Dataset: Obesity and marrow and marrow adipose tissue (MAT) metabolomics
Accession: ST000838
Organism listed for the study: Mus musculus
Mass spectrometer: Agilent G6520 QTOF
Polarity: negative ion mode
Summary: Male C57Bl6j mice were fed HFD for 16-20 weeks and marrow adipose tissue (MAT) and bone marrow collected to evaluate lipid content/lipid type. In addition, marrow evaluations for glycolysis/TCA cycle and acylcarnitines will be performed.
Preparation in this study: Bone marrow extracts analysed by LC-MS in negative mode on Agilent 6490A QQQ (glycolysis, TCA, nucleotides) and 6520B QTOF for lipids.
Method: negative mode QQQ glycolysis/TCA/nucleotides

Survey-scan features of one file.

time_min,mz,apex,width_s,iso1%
20.31,257.937,1.4e3,4,-
20.31,424.950,1.3e3,8,-
20.31,427.007,1.1e3,9,-
20.31,687.072,9.1e2,5,-
20.31,719.018,8.3e2,7,-
20.35,59.014,1.5e3,16,-
20.41,293.998,1.8e3,29,-
20.41,302.908,7.9e2,13,-
20.43,286.931,3.2e3,23,-
20.43,270.961,2.0e3,28,-
20.43,250.976,1.8e3,8,-
20.46,621.128,2.6e3,8,-
20.51,154.999,1.0e3,8,-
20.51,559.017,9.7e2,24,-
20.53,505.093,2.1e3,25,-
20.55,480.944,8.2e2,19,-
20.58,543.046,2.1e3,14,-
20.60,527.072,1.2e3,20,-
20.61,502.935,1.3e3,14,-
20.63,448.990,1.2e3,11,-
20.63,103.040,8.4e2,5,-
20.65,390.037,8.3e2,8,-
20.66,250.978,2.4e3,20,-
20.66,464.968,1.9e3,24,-
20.66,656.995,1.5e3,15,25
20.66,502.946,1.3e3,7,-
20.66,67.019,1.2e3,21,-
20.66,672.968,1.2e3,11,-
20.66,154.998,9.8e2,11,-
20.66,641.019,9.6e2,14,-
20.66,678.976,9.5e2,13,-
20.66,284.268,9.4e2,19,-
20.66,480.939,9.1e2,11,-
20.68,458.959,2.2e3,15,18
20.68,130.999,1.1e3,10,-
20.68,448.994,1.1e3,25,-
20.68,197.040,1.0e3,19,-
20.68,169.010,8.6e2,21,-
20.70,228.976,2.3e3,26,-
20.73,130.023,1.1e3,15,-
20.89,583.258,1.6e3,23,42
20.89,617.740,9.7e2,11,-
20.91,433.299,1.4e3,17,-
20.91,108.902,8.1e2,26,-
20.93,286.920,2.1e3,8,-
20.93,279.235,1.5e3,10,-
20.93,141.017,1.1e3,8,-
20.96,279.233,1.1e3,29,-
20.98,351.016,1.5e3,20,-
20.98,405.028,1.0e3,6,-
21.06,281.249,2.1e3,47,-
21.14,247.040,1.3e3,14,-
21.24,174.953,1.1e3,64,-
21.31,59.013,2.0e3,6,-
21.33,336.898,1.5e3,13,-
21.34,312.906,8.4e2,23,-
21.44,59.014,1.9e3,5,-
21.46,312.905,1.0e3,43,-
21.47,258.922,2.1e3,44,-
21.47,503.278,1.3e3,73,-
21.47,173.957,1.2e3,20,-
21.47,164.836,1.1e3,18,-
21.47,501.268,9.3e2,10,-
21.49,292.893,2.8e3,40,-
21.49,210.932,2.4e3,19,-
21.49,325.019,2.2e3,28,-
21.49,247.042,2.2e3,22,-
21.49,233.924,2.0e3,47,-
21.49,310.902,1.9e3,44,34
21.49,364.890,1.9e3,46,24
21.49,195.811,1.6e3,9,-
21.49,312.909,1.3e3,6,-
21.49,345.090,9.1e2,34,-
21.49,444.241,8.6e2,15,44
21.49,110.898,8.5e2,19,-
21.49,504.294,8.0e2,23,-
21.51,234.922,2.1e3,38,-
21.51,433.296,1.3e3,11,-
21.51,407.282,1.2e3,9,-
21.51,108.902,8.8e2,12,-
21.51,199.805,8.6e2,14,-
21.51,268.899,8.4e2,9,-
21.51,327.016,8.4e2,16,-
21.52,160.842,2.9e3,45,-
21.52,426.022,1.9e3,7,-
21.52,344.999,1.3e3,35,-
21.52,370.869,1.2e3,44,-
21.52,287.912,1.2e3,21,-
21.52,256.237,1.0e3,7,-
21.54,279.234,1.3e3,17,-
21.67,336.900,1.8e3,43,-
21.79,396.864,9.5e2,41,-
21.81,312.909,1.0e3,11,-
21.81,370.873,9.3e2,8,-
21.82,162.839,2.9e3,46,-
21.82,256.234,1.0e3,4,-
21.84,279.232,1.1e3,8,-
21.84,164.835,8.2e2,24,-
21.86,366.888,1.0e3,46,-
21.91,329.034,1.4e3,22,-
21.92,291.084,2.5e3,25,-
21.92,234.925,1.3e3,9,-
21.92,396.868,8.4e2,13,-
21.99,345.005,2.9e3,8,-
21.99,128.035,2.7e3,7,-
21.99,197.809,2.1e3,16,-
21.99,233.925,1.4e3,11,-
21.99,199.805,1.2e3,5,-
21.99,488.285,9.1e2,33,-
21.99,268.902,8.1e2,22,-
22.17,207.070,1.7e3,43,-
22.25,344.998,9.4e2,6,-
22.37,806.823,1.3e3,14,118
22.49,345.001,9.0e2,33,-
22.49,256.238,8.7e2,42,-
22.59,463.268,8.1e2,41,-
22.67,279.233,1.0e3,35,-
22.70,364.893,9.9e2,25,-
22.70,160.842,7.9e2,19,-
23.15,291.085,2.3e3,9,-
23.15,329.030,1.5e3,7,-
23.17,329.034,1.0e3,15,-
23.18,249.034,9.2e2,8,-
23.36,59.014,2.1e3,8,-
23.51,59.013,1.8e3,3,-
23.71,128.035,2.4e3,4,-
23.71,281.248,1.5e3,4,-
23.71,234.922,1.1e3,45,-
23.81,59.014,1.3e3,8,-
23.88,162.839,8.7e2,37,-
23.90,128.035,3.1e3,6,-
23.90,281.248,2.1e3,6,-
23.90,279.233,1.2e3,6,-
23.90,207.069,1.1e3,7,-
23.90,197.807,9.5e2,19,-
23.91,210.932,1.8e3,26,-
23.91,489.280,1.1e3,10,-
23.91,463.266,9.7e2,7,-
23.91,195.812,8.8e2,7,-
23.91,174.953,8.0e2,18,-
23.93,160.842,1.0e3,30,-
23.93,116.072,9.0e2,23,-
24.23,396.868,8.5e2,14,-
24.26,291.086,1.5e3,7,-
24.26,128.035,1.2e3,5,-
24.26,287.912,1.0e3,32,-
24.26,312.906,9.7e2,16,-
24.36,329.035,9.5e2,8,-
24.44,291.084,2.5e3,13,-
24.44,329.031,1.3e3,11,-
24.71,59.014,2.5e3,11,-
24.76,247.042,9.7e2,59,-
24.99,210.930,1.4e3,12,-
25.24,335.906,8.7e2,14,-
25.32,352.858,8.1e2,44,-
25.37,313.058,1.7e3,18,-
25.37,111.009,1.4e3,11,-
25.37,351.014,1.2e3,8,-
25.45,391.033,1.8e3,34,-
25.45,372.972,1.1e3,5,-
25.57,352.861,8.3e2,18,-
25.59,289.909,8.6e2,23,-
25.74,370.870,1.9e3,115,-
25.82,337.900,1.0e3,31,-
25.88,198.954,8.7e2,34,-
25.90,247.041,1.4e3,57,-
25.90,335.904,1.0e3,61,-
25.95,293.892,9.4e2,56,-
25.95,442.871,8.7e2,17,-
25.95,257.926,8.4e2,21,-
25.95,397.866,8.1e2,26,-
26.03,174.955,1.3e3,57,-
26.08,395.869,8.1e2,41,-
26.08,330.923,8.0e2,9,-
26.13,94.981,8.9e2,21,-
26.17,534.810,9.0e2,36,-
26.22,258.922,2.2e3,116,-
26.22,294.891,8.1e2,28,-
26.25,310.903,3.1e3,93,-
26.25,210.932,2.5e3,36,-
26.27,364.890,3.1e3,83,27
26.27,325.020,8.6e2,30,-
26.28,233.925,2.9e3,97,-
26.38,59.014,2.8e3,4,-
26.38,234.923,2.5e3,76,-
26.38,174.955,1.4e3,19,-
26.38,173.958,1.3e3,77,-
26.38,311.906,9.9e2,61,-
26.38,442.867,8.4e2,20,-
26.40,396.867,2.3e3,70,-
26.40,312.907,2.0e3,76,-
26.40,366.888,2.0e3,68,-
26.40,474.844,1.2e3,56,-
26.40,352.859,1.0e3,56,-
26.40,338.894,8.0e2,15,-
26.51,287.912,1.8e3,40,-
26.53,293.890,9.4e2,15,-
26.55,160.842,8.3e2,43,-
26.60,247.041,1.5e3,44,-
26.61,59.014,2.9e3,4,-
